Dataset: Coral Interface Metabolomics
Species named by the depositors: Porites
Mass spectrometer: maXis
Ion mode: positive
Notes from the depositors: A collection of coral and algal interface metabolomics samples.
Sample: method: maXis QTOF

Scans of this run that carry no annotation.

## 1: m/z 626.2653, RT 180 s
84.0429 / 16
86.0984 / 14
116.0754 / 11
155.0827 / 10
161.0932 / 12
182.0850 / 24
185.0513 / 12
185.1189 / 16
199.1448 / 10
201.1261 / 100
202.1266 / 19
203.0706 / 11
217.0815 / 38
227.1090 / 10
229.1191 / 33
229.1531 / 12
251.0984 / 16
259.1404 / 10
261.0767 / 10
264.0787 / 11
269.1289 / 11
279.1005 / 13
283.1219 / 13
285.1167 / 11
297.1112 / 10
311.2596 / 10
312.1527 / 18
330.1638 / 16
340.1822 / 10
398.1559 / 21
415.2220 / 11
421.1919 / 11
454.1384 / 11
512.2033 / 10
567.1658 / 12
608.2824 / 10

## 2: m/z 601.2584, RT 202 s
115.0816 / 8
116.0686 / 8
155.1172 / 9
171.0829 / 9
185.0891 / 8
187.1093 / 12
195.1026 / 10
198.0988 / 9
199.1761 / 12
201.1265 / 7
211.1054 / 8
215.1407 / 20
217.0793 / 14
219.1284 / 8
229.1506 / 13
242.1181 / 12
250.1215 / 13
259.0922 / 13
260.1235 / 12
264.1400 / 7
266.0884 / 7
286.1394 / 9
304.1429 / 9
311.1086 / 8
311.1753 / 9
312.1239 / 100
313.1313 / 20
334.1086 / 13
336.0481 / 8
338.1122 / 9
338.1795 / 9
345.2492 / 8
358.1620 / 9
387.1863 / 8
441.2057 / 8
470.9645 / 8

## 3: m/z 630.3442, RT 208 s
86.0964 / 16
102.0597 / 16
131.0317 / 21
142.0723 / 17
151.1279 / 16
155.1168 / 16
160.9699 / 18
166.0201 / 20
173.0572 / 17
179.1319 / 19
183.1133 / 26
198.0874 / 21
198.1216 / 16
200.1404 / 93
203.0568 / 17
227.1877 / 17
228.1361 / 100
228.1775 / 18
230.1002 / 17
254.0938 / 17
260.1946 / 16
272.1223 / 37
304.1747 / 20
309.1945 / 28
327.2030 / 27
328.2184 / 29
337.1903 / 17
385.1754 / 22
403.2138 / 22
413.1927 / 25
419.2490 / 17
425.2742 / 17
458.0831 / 17
516.1843 / 18
516.2566 / 17
530.0781 / 20

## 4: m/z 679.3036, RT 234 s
95.0901 / 8
138.0916 / 7
143.1199 / 7
156.0796 / 8
159.0896 / 9
174.0968 / 7
184.1549 / 7
200.1243 / 8
215.1102 / 6
230.0933 / 14
231.1023 / 7
263.1689 / 7
272.0460 / 7
279.1042 / 7
280.0581 / 7
312.1514 / 9
313.3853 / 7
340.1552 / 13
344.1390 / 7
352.2248 / 6
360.2008 / 7
362.1374 / 100
363.1466 / 15
363.1817 / 6
364.2754 / 7
365.1405 / 8
365.1941 / 8
414.1240 / 7
444.1424 / 7
543.1227 / 6
544.1066 / 7
562.7961 / 6
589.2774 / 7
609.1294 / 7
619.2875 / 8
669.2283 / 8

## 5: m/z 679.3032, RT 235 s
109.1075 / 12
184.1575 / 12
201.0616 / 15
201.1238 / 15
203.1274 / 13
215.1422 / 21
215.1626 / 13
229.1632 / 12
265.1604 / 13
300.1387 / 14
312.1302 / 13
318.2034 / 14
338.1069 / 12
340.1547 / 39
341.1520 / 13
341.2172 / 12
343.1946 / 11
347.1767 / 12
348.1515 / 13
358.2641 / 12
360.2082 / 12
360.7026 / 12
362.1373 / 100
363.1399 / 41
364.1446 / 13
365.1385 / 30
393.1353 / 13
394.1410 / 12
404.0847 / 13
422.1353 / 14
437.2279 / 13
444.2303 / 20
448.1393 / 14
508.2302 / 12
527.0615 / 12
553.0439 / 13

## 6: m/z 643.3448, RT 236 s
85.1142 / 13
130.0709 / 14
141.1048 / 13
142.0911 / 13
159.0929 / 100
160.0959 / 13
186.1618 / 12
187.0839 / 18
187.1123 / 14
229.1599 / 18
241.0924 / 16
271.2727 / 13
274.1296 / 15
275.1234 / 15
284.1143 / 14
297.1818 / 32
300.1676 / 21
302.1095 / 16
308.2058 / 18
324.1168 / 14
325.3239 / 13
326.1707 / 12
332.1826 / 15
340.1507 / 29
343.9066 / 14
352.1277 / 12
373.0765 / 13
397.1888 / 15
413.8974 / 13
415.1974 / 73
416.1941 / 24
424.9252 / 13
426.1390 / 16
490.2079 / 12
501.2849 / 14
528.2758 / 20

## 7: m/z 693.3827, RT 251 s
132.1033 / 13
169.1059 / 25
170.1123 / 14
184.1147 / 18
186.1375 / 18
202.0553 / 20
204.0153 / 18
208.1185 / 14
235.2273 / 18
248.1325 / 100
248.1698 / 18
249.1319 / 25
250.1330 / 16
279.1009 / 14
292.1244 / 16
300.1978 / 25
322.3587 / 16
326.1871 / 26
332.1900 / 29
337.1064 / 13
338.1035 / 21
342.2169 / 14
344.1909 / 14
354.1699 / 39
358.1665 / 15
362.1010 / 17
362.2050 / 28
363.2049 / 18
374.2756 / 14
376.1551 / 30
394.1452 / 13
397.4077 / 18
432.2050 / 14
519.0923 / 14
678.1335 / 14
684.9108 / 16

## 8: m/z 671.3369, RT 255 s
129.0435 / 5
190.0986 / 5
191.0563 / 4
201.1659 / 5
202.1239 / 5
204.0547 / 5
218.2123 / 8
242.2169 / 5
243.0901 / 6
247.1483 / 4
270.1141 / 17
271.1159 / 5
277.1512 / 5
278.1541 / 6
290.1805 / 8
299.0478 / 5
310.1820 / 5
332.1853 / 6
337.1073 / 8
340.1580 / 48
341.1600 / 9
354.1707 / 100
355.1708 / 24
356.1758 / 10
357.1779 / 5
362.1435 / 5
383.2344 / 4
418.2601 / 5
443.9910 / 5
449.1831 / 5
463.2664 / 5
483.9034 / 6
552.1743 / 4
572.3947 / 5
588.3601 / 5
669.3045 / 5

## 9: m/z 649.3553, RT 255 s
84.0064 / 9
127.0641 / 8
141.0763 / 10
151.1106 / 9
162.1192 / 9
169.1065 / 13
184.1183 / 12
186.1312 / 26
198.1505 / 15
202.1276 / 71
202.1793 / 9
219.2079 / 17
230.1211 / 21
248.1309 / 100
248.1675 / 9
249.1358 / 15
250.1272 / 10
258.1653 / 9
270.1857 / 41
270.2238 / 9
271.1840 / 13
272.1637 / 12
278.2012 / 9
296.1662 / 18
300.1645 / 10
304.1499 / 9
312.1405 / 9
318.1733 / 37
332.1900 / 36
337.1056 / 41
338.1093 / 12
339.2082 / 9
354.1726 / 16
355.1685 / 12
393.2571 / 10
634.3610 / 11

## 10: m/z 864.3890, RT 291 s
296.1278 / 12
318.1123 / 100
319.1136 / 16
320.1107 / 7
591.2460 / 4
607.2148 / 7

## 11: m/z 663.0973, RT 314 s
110.0688 / 5
139.1095 / 5
151.0594 / 5
211.1027 / 5
211.9931 / 6
212.1032 / 6
245.1557 / 5
249.7616 / 5
250.0524 / 15
311.1932 / 5
347.1433 / 5
347.2137 / 6
366.0586 / 6
369.1628 / 5
400.0608 / 6
402.0532 / 6
438.1114 / 100
439.1181 / 21
440.1094 / 36
441.1013 / 12
443.9830 / 5
482.1519 / 7
484.2369 / 6
503.9862 / 5
555.0692 / 5
567.1104 / 8
569.1005 / 7
577.4711 / 5
591.1363 / 5
627.1213 / 91
628.1236 / 26
629.1205 / 23
630.1199 / 5
630.1603 / 8
631.1071 / 10
663.1005 / 20

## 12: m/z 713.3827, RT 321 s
155.0712 / 8
169.1284 / 5
208.1144 / 7
254.1206 / 11
325.1017 / 4
337.1007 / 5
346.2053 / 9
346.8916 / 5
363.2127 / 5
368.1880 / 100
369.1903 / 32
370.1890 / 5
387.2141 / 4
389.2314 / 6
391.2437 / 11
392.2589 / 8
713.3754 / 6

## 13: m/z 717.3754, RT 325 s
274.9716 / 4
337.1017 / 6
368.1881 / 18
369.1872 / 11
370.1864 / 5
396.2131 / 15
397.2142 / 7
398.2315 / 10
401.2310 / 10
428.2414 / 100
429.2424 / 26
430.2469 / 11
431.2459 / 4

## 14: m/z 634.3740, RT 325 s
109.1033 / 4
157.1034 / 5
169.1064 / 11
215.1117 / 9
232.1365 / 8
300.1996 / 5
310.1438 / 8
312.1259 / 23
313.1223 / 7
343.2199 / 6
345.2407 / 100
346.2026 / 6
346.2446 / 20
347.2049 / 5

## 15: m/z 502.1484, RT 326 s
109.0638 / 6
125.0089 / 6
128.0632 / 9
159.0779 / 6
159.1215 / 10
167.0880 / 9
172.2239 / 6
187.1422 / 8
191.0864 / 7
192.1021 / 7
193.1034 / 12
196.9983 / 6
202.0860 / 7
215.0868 / 6
216.1051 / 7
217.1080 / 6
218.1196 / 6
220.0988 / 19
243.1244 / 6
246.1159 / 8
247.1195 / 15
264.1236 / 100
265.1263 / 25
266.1269 / 7
273.1429 / 7
278.0845 / 15
288.1931 / 6
291.1477 / 25
302.2177 / 8
304.1499 / 11
316.1962 / 8
327.2197 / 6
359.0158 / 8
362.1907 / 6
375.2452 / 7
388.1946 / 7

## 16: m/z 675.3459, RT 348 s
127.0553 / 4
148.1299 / 5
166.8792 / 4
169.1040 / 6
197.1351 / 4
215.1096 / 11
216.0910 / 4
232.1372 / 7
249.1245 / 4
270.1933 / 7
291.2078 / 4
295.2106 / 5
305.1184 / 5
316.1962 / 5
338.1769 / 14
339.1768 / 6
342.1599 / 5
357.2022 / 25
357.2437 / 4
358.2016 / 5
359.2192 / 20
360.1587 / 100
360.2188 / 7
361.1632 / 19
361.1989 / 11
361.2293 / 5
362.1515 / 11
363.2131 / 16

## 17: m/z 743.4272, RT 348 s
119.0910 / 12
171.1171 / 9
177.0891 / 11
182.1025 / 9
183.1044 / 10
184.0744 / 22
199.0824 / 9
226.0236 / 9
232.1385 / 10
235.1541 / 11
254.1159 / 10
261.1606 / 10
270.1983 / 9
288.2371 / 10
316.1937 / 25
328.1159 / 10
338.1779 / 40
339.1874 / 9
340.1754 / 19
352.2340 / 11
360.1576 / 13
361.1559 / 9
365.1333 / 19
396.2165 / 15
397.2214 / 22
399.2564 / 9
410.2324 / 18
413.2306 / 9
425.2054 / 10
427.1982 / 16
428.2424 / 100
429.2423 / 34
429.2834 / 10
429.2941 / 10
431.2465 / 11
433.2509 / 15

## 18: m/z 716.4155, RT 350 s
102.9149 / 7
133.1127 / 6
143.0382 / 7
182.9726 / 6
186.1293 / 6
193.1200 / 7
220.2159 / 6
265.8911 / 7
297.1948 / 6
304.2821 / 6
318.0936 / 6
319.2220 / 7
325.2201 / 6
335.2511 / 6
337.1056 / 44
338.1120 / 10
338.1763 / 100
339.1188 / 6
339.1775 / 18
340.2303 / 6
341.2182 / 6
341.3215 / 5
358.2304 / 6
381.2645 / 7
385.2331 / 6
396.2434 / 5
397.1817 / 6
398.2322 / 10
400.2261 / 5
401.2301 / 64
402.2344 / 23
403.2466 / 31
405.2534 / 6
472.2777 / 6
474.0851 / 5
514.1268 / 5

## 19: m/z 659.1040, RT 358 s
157.0845 / 6
182.0328 / 10
201.0419 / 6
222.0240 / 6
223.0275 / 10
242.9418 / 6
244.0988 / 7
297.0989 / 7
316.9956 / 6
328.2203 / 6
335.1530 / 6
337.1055 / 35
338.1116 / 9
338.1766 / 6
341.2025 / 6
343.1442 / 7
343.2199 / 10
345.2022 / 8
347.2769 / 6
349.1974 / 13
360.2574 / 6
367.2521 / 6
380.1011 / 6
381.1085 / 6
424.0971 / 35
425.0996 / 10
426.0987 / 14
514.2056 / 5
553.0738 / 6
579.1443 / 7
623.1259 / 100
623.1863 / 7
624.1293 / 23
625.1227 / 43
626.1237 / 12
659.1110 / 22

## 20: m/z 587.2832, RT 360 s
65.9767 / 17
139.0743 / 16
152.0701 / 12
167.0692 / 14
185.1001 / 11
208.1786 / 18
213.1281 / 12
239.0579 / 16
247.1517 / 16
272.1344 / 12
277.1746 / 15
292.2227 / 11
302.2534 / 13
337.1148 / 16
343.1697 / 14
345.2054 / 12
357.2379 / 15
364.1272 / 12
365.1519 / 18
366.1473 / 12
388.2397 / 14
390.0317 / 12
390.1417 / 12
400.2299 / 12
405.2522 / 14
421.2331 / 13
441.2584 / 22
468.0771 / 12
489.3104 / 13
493.2581 / 15
500.1247 / 12
504.2362 / 12
537.2479 / 13
547.7695 / 13
555.2573 / 12
587.2830 / 100

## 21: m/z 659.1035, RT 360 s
148.9074 / 19
200.0373 / 21
222.0159 / 20
287.0974 / 25
288.9495 / 19
333.3139 / 22
334.2072 / 19
337.1054 / 65
338.1089 / 25
339.1994 / 39
341.2091 / 28
345.1956 / 31
346.2169 / 21
347.2137 / 25
380.1008 / 23
387.2573 / 20
404.2045 / 25
415.2532 / 23
418.2723 / 19
424.1041 / 33
425.0971 / 30
432.2419 / 21
451.0096 / 20
460.0760 / 20
464.2339 / 20
498.1396 / 19
499.3470 / 20
514.1446 / 21
514.2167 / 33
605.1128 / 19
623.1259 / 100
624.1284 / 30
624.2034 / 19
625.1241 / 46
633.3105 / 21
659.1078 / 63

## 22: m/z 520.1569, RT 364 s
107.0892 / 24
109.1033 / 41
170.0986 / 53
201.0494 / 23
239.0604 / 36
242.0845 / 40
252.0668 / 22
264.0720 / 44
265.0774 / 100
266.0825 / 70
267.0753 / 24
267.0842 / 21
267.9465 / 25
278.0901 / 22
279.0923 / 88
280.0912 / 22
296.1027 / 35
307.1211 / 36
320.1310 / 38
329.9851 / 39
331.9788 / 29
343.9960 / 52
345.9970 / 46
346.1522 / 30
346.9949 / 33
350.1874 / 20
358.0092 / 24
360.0075 / 54
374.1819 / 25
386.0245 / 30
388.0385 / 29
388.1998 / 32
389.1990 / 23
470.1120 / 38
471.1208 / 32
501.3054 / 22

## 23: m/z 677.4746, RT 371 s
109.1033 / 8
119.0823 / 12
137.0671 / 8
142.0627 / 7
145.1067 / 7
164.0817 / 8
194.0825 / 7
210.1047 / 7
233.0311 / 8
243.1585 / 8
244.0800 / 8
287.2374 / 22
288.2427 / 8
319.2680 / 10
328.9047 / 7
333.2849 / 7
337.1069 / 18
338.1068 / 20
338.1741 / 68
338.2430 / 10
339.1050 / 10
339.1808 / 26
340.1668 / 8
341.1737 / 9
341.2085 / 64
342.2115 / 10
357.1527 / 9
359.0283 / 7
359.2572 / 100
360.1516 / 7
360.2605 / 31
361.2597 / 9
363.2047 / 8
365.1383 / 15
366.2361 / 7
458.2529 / 7

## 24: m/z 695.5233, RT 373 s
95.0862 / 11
145.0996 / 11
155.1027 / 11
167.0924 / 12
189.0827 / 12
216.0822 / 12
221.1196 / 15
239.0137 / 13
283.2106 / 12
309.1385 / 11
309.2433 / 13
313.2447 / 17
319.2612 / 12
330.0776 / 14
333.2089 / 13
342.2206 / 11
344.1981 / 12
345.1909 / 13
347.2138 / 11
349.2319 / 11
358.1064 / 13
358.2357 / 18
359.2169 / 19
359.2547 / 100
360.2594 / 38
363.2224 / 15
363.2556 / 11
371.2172 / 13
375.2467 / 21
378.1234 / 13
378.3012 / 12
380.1593 / 13
385.2505 / 12
412.2423 / 11
429.2100 / 11
581.2947 / 12

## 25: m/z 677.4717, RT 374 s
148.1176 / 5
163.0824 / 9
197.0735 / 4
242.1211 / 5
264.3018 / 5
273.2339 / 4
276.1429 / 5
277.1414 / 5
291.1987 / 4
319.2279 / 7
319.2643 / 5
337.1044 / 11
338.0992 / 6
341.2081 / 9
342.2023 / 5
343.2168 / 9
345.1904 / 5
353.1465 / 6
357.2112 / 6
357.2487 / 5
359.1222 / 6
359.2157 / 6
359.2564 / 100
359.2946 / 5
359.3058 / 8
360.2608 / 14
361.2414 / 5
363.1960 / 8
363.2468 / 8
365.1405 / 6
372.2167 / 5
374.2574 / 5
375.0638 / 5
390.1925 / 5
568.9900 / 5
631.3657 / 6

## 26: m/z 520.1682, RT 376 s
104.1062 / 15
119.0889 / 17
157.0672 / 12
162.0562 / 13
180.1123 / 18
183.1206 / 14
198.0769 / 12
201.1042 / 15
205.0473 / 12
212.0977 / 19
221.1285 / 14
241.2408 / 12
254.1255 / 13
255.1437 / 13
271.0831 / 17
279.1442 / 23
299.0243 / 13
303.9668 / 15
306.1646 / 14
306.2063 / 14
309.1281 / 14
322.2041 / 17
342.2170 / 14
346.1260 / 15
359.2471 / 16
375.2790 / 19
389.2003 / 13
404.2089 / 15
407.2544 / 12
410.2352 / 16
440.2419 / 38
441.2470 / 25
442.2456 / 14
443.8872 / 13
475.2591 / 14
520.1672 / 100

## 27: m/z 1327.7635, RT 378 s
675.3767 / 100
676.3785 / 37
677.3821 / 13

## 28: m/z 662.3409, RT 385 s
91.9759 / 4
121.1038 / 4
131.0818 / 4
152.0090 / 4
165.1148 / 4
184.0418 / 4
194.1123 / 4
195.1087 / 4
199.1191 / 4
202.1091 / 4
203.9047 / 4
205.1214 / 4
216.1028 / 5
218.1234 / 4
219.1525 / 4
251.0895 / 4
264.8907 / 4
282.1413 / 5
309.1736 / 4
327.4072 / 4
338.1041 / 5
341.2085 / 6
343.2256 / 13
344.2258 / 7
345.2169 / 4
360.1671 / 4
383.2201 / 5
389.0201 / 4
404.1371 / 4
435.2231 / 4
442.1886 / 4
473.2506 / 4
483.2094 / 4
504.6878 / 5
560.1871 / 4
662.3406 / 100

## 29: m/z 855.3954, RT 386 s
402.2192 / 6
404.2182 / 5
438.1948 / 100
439.1985 / 20
440.1923 / 54
441.1932 / 14
442.1887 / 6

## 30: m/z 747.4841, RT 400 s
107.0925 / 8
123.0454 / 7
125.0979 / 6
145.1045 / 6
147.0866 / 6
175.1160 / 7
253.1377 / 9
273.0732 / 7
285.2246 / 9
299.6982 / 7
303.2304 / 16
304.2366 / 8
327.2302 / 44
328.2329 / 11
352.2808 / 6
366.2385 / 24
373.2349 / 9
374.2524 / 6
384.2609 / 7
385.2354 / 55
386.2392 / 40
410.2319 / 68
411.2355 / 30
411.3013 / 6
424.2454 / 24
425.2542 / 15
440.2472 / 7
441.2420 / 6
441.3819 / 6
442.2567 / 100
443.2641 / 29
443.3343 / 7
444.2640 / 7
459.1796 / 6
460.1856 / 8
640.1124 / 6

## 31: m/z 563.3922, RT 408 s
52.9026 / 2
132.1010 / 2
176.0774 / 2
184.1171 / 2
185.1354 / 2
197.0793 / 2
198.1299 / 2
238.9552 / 2
270.0921 / 2
272.8662 / 2
296.2394 / 2
327.2306 / 2
332.2551 / 2
337.1062 / 2
356.0178 / 2
360.2131 / 2
370.1260 / 2
373.2299 / 2
378.2276 / 2
384.2746 / 2
441.2607 / 2
442.0669 / 2
450.8535 / 2
469.1811 / 2
469.3404 / 2
478.3970 / 2
489.9923 / 2
507.3344 / 2
513.0366 / 2
513.3923 / 2
528.2762 / 2
533.3839 / 10
534.3807 / 8
557.9117 / 2
561.3927 / 2
563.3926 / 100

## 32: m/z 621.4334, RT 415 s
95.0842 / 8
111.0470 / 10
133.0692 / 7
151.1132 / 9
152.0040 / 9
163.8832 / 10
169.1000 / 8
184.0416 / 17
186.0968 / 9
203.1445 / 10
208.1041 / 7
211.1086 / 10
232.0733 / 8
244.1297 / 8
245.1495 / 10
256.2210 / 9
272.1902 / 8
293.2057 / 10
299.2200 / 9
301.1383 / 9
321.0679 / 8
335.0509 / 7
352.2024 / 9
354.0663 / 7
355.2288 / 8
362.1765 / 8
370.8376 / 8
396.2473 / 9
405.2884 / 11
405.4030 / 16
406.4146 / 8
490.2827 / 9
591.4186 / 10
611.4667 / 7
619.4385 / 8
621.4327 / 100

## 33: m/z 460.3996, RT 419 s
91.1046 / 17
109.0991 / 13
125.0710 / 14
127.0372 / 11
130.0912 / 19
136.0783 / 13
140.0112 / 14
142.0839 / 10
143.0689 / 12
163.0774 / 11
171.1065 / 13
173.1328 / 11
175.1473 / 11
181.1138 / 11
187.0088 / 13
189.1680 / 11
205.0754 / 13
218.2056 / 13
221.9921 / 12
222.0128 / 11
224.1505 / 13
236.1455 / 11
242.9724 / 13
258.9773 / 11
265.1912 / 12
272.1605 / 12
274.2172 / 11
283.0764 / 14
289.1047 / 12
296.1947 / 12
334.2216 / 11
389.1579 / 11
407.1991 / 14
419.3094 / 14
430.3055 / 11
460.3958 / 100

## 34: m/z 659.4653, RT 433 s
325.2141 / 25
326.2160 / 4
357.2426 / 100
357.3105 / 4
358.2455 / 28
359.2456 / 5

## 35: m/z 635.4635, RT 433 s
119.9255 / 11
130.0596 / 13
163.0750 / 14
164.9256 / 10
168.0315 / 10
192.0221 / 9
198.1243 / 11
202.1484 / 13
215.9448 / 10
254.2013 / 10
269.1586 / 10
280.9702 / 10
294.3368 / 14
301.1425 / 12
314.2233 / 11
317.1866 / 11
325.2148 / 32
325.9661 / 12
326.2209 / 16
329.2004 / 10
331.2319 / 10
331.9327 / 13
332.2334 / 11
333.2417 / 54
333.2871 / 12
334.1419 / 12
335.2461 / 11
335.2995 / 11
337.1054 / 100
343.2213 / 10
348.8937 / 12
356.2203 / 10
357.2475 / 18
358.2475 / 10
435.8449 / 10
480.1420 / 10

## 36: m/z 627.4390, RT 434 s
83.0853 / 11
95.0474 / 12
117.9592 / 11
124.0484 / 18
129.0504 / 12
152.0015 / 15
193.0067 / 11
206.0816 / 12
208.1356 / 11
216.9303 / 13
218.2028 / 14
245.1370 / 14
250.1357 / 12
252.1233 / 11
254.0745 / 14
263.1430 / 12
276.7082 / 13
279.1937 / 12
309.2746 / 12
321.2368 / 12
325.2161 / 100
326.2151 / 11
327.1344 / 15
328.2308 / 13
329.1949 / 15
330.1568 / 12
337.1102 / 24
338.1070 / 15
359.1488 / 11
365.1065 / 11
366.2507 / 13
388.1927 / 12
403.2180 / 12
418.2317 / 11
493.3861 / 12
521.1682 / 12

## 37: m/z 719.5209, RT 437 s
81.0720 / 4
100.1151 / 4
109.0639 / 4
147.1239 / 5
159.8345 / 4
161.1338 / 5
162.0966 / 6
186.1375 / 5
190.2222 / 4
215.1773 / 5
219.2200 / 5
231.2165 / 5
243.1742 / 5
256.2561 / 5
281.9341 / 5
286.0140 / 5
311.1408 / 5
311.2356 / 79
312.2350 / 13
313.2411 / 5
321.1428 / 5
349.2578 / 4
357.2359 / 14
357.3055 / 5
358.2476 / 5
369.2401 / 5
371.1598 / 7
371.2574 / 100
372.2601 / 35
373.2099 / 7
373.2631 / 7
375.2546 / 7
381.2401 / 6
415.2453 / 5
504.1759 / 8
507.1644 / 8

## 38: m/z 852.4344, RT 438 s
311.2399 / 5
371.2552 / 15
372.2624 / 5
452.1635 / 7
504.1726 / 88
505.1750 / 34
506.1700 / 100
507.1721 / 30

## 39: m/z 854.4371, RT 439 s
337.1063 / 4
371.2573 / 6
372.2568 / 5
442.2547 / 5
450.1694 / 7
493.2621 / 4
504.1715 / 100
505.1768 / 22
506.1719 / 92
506.3067 / 4
507.1732 / 18
518.1846 / 6

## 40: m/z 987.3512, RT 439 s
123.0476 / 6
131.0886 / 6
148.0815 / 6
177.0547 / 6
245.0749 / 6
269.1391 / 5
298.9760 / 5
357.2462 / 6
363.1192 / 6
395.1854 / 5
401.2567 / 6
402.2688 / 7
424.2332 / 9
450.1870 / 5
452.1604 / 6
453.1631 / 8
475.2632 / 7
484.1862 / 11
485.1993 / 8
489.1304 / 5
493.2731 / 7
494.3185 / 5
504.1725 / 88
504.3008 / 5
505.1753 / 19
505.2424 / 5
506.1718 / 100
506.2751 / 7
507.1745 / 11
507.2225 / 5
508.1743 / 6
518.0873 / 7
520.2432 / 6
524.1770 / 9
594.8397 / 5
983.6206 / 5
